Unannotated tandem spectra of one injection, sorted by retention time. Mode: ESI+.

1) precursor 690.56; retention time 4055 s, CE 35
strong (>30%): 549.566
medium (5-30%): 654.080 652.630 600.461
weak (<5%): 672.424 663.757 654.730 583.510 465.220 289.233

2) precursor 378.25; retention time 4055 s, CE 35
strong (>30%): 369.937 369.129 361.049 360.110 355.938 321.401 288.696 263.246
medium (5-30%): 151.102 136.917

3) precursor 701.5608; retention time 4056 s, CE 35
strong (>30%): 684.648 683.692 602.271 561.552 365.343 364.370
medium (5-30%): 598.513 522.349 422.356 266.116

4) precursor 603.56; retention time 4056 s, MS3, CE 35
strong (>30%): 529.609 265.435
medium (5-30%): 505.720 339.438 252.367 247.205 177.142
weak (<5%): 567.703 337.262

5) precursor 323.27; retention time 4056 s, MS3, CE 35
strong (>30%): 305.398
medium (5-30%): 267.161 252.502 247.085 239.412 205.328 190.848 181.129 154.955 95.048

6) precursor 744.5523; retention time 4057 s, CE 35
strong (>30%): 603.579
weak (<5%): 726.341

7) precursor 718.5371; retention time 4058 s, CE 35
strong (>30%): 578.596 577.545

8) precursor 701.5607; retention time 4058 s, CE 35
strong (>30%): 365.427 364.346
medium (5-30%): 691.871 683.427 655.037 653.269 494.679 266.246
weak (<5%): 558.060 516.369

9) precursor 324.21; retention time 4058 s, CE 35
strong (>30%): 268.158
weak (<5%): 212.053

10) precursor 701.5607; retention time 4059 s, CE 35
strong (>30%): 684.474 665.072 642.598
medium (5-30%): 637.554 615.541 386.256 366.431 365.398 364.309 311.229

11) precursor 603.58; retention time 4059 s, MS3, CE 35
strong (>30%): 265.251
medium (5-30%): 343.789 339.472 321.453 249.643 247.437 237.181 209.171 205.085
weak (<5%): 323.649

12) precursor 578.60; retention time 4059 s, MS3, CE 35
strong (>30%): 367.488 321.698 266.232 265.385 247.213
medium (5-30%): 504.328 240.289 239.090

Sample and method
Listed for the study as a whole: food metagenome, blank sample
Acquired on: LTQ-FT (Thermo Fisher Scientific)
Run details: food: Cheeses (processed); organism: food metagenome
Data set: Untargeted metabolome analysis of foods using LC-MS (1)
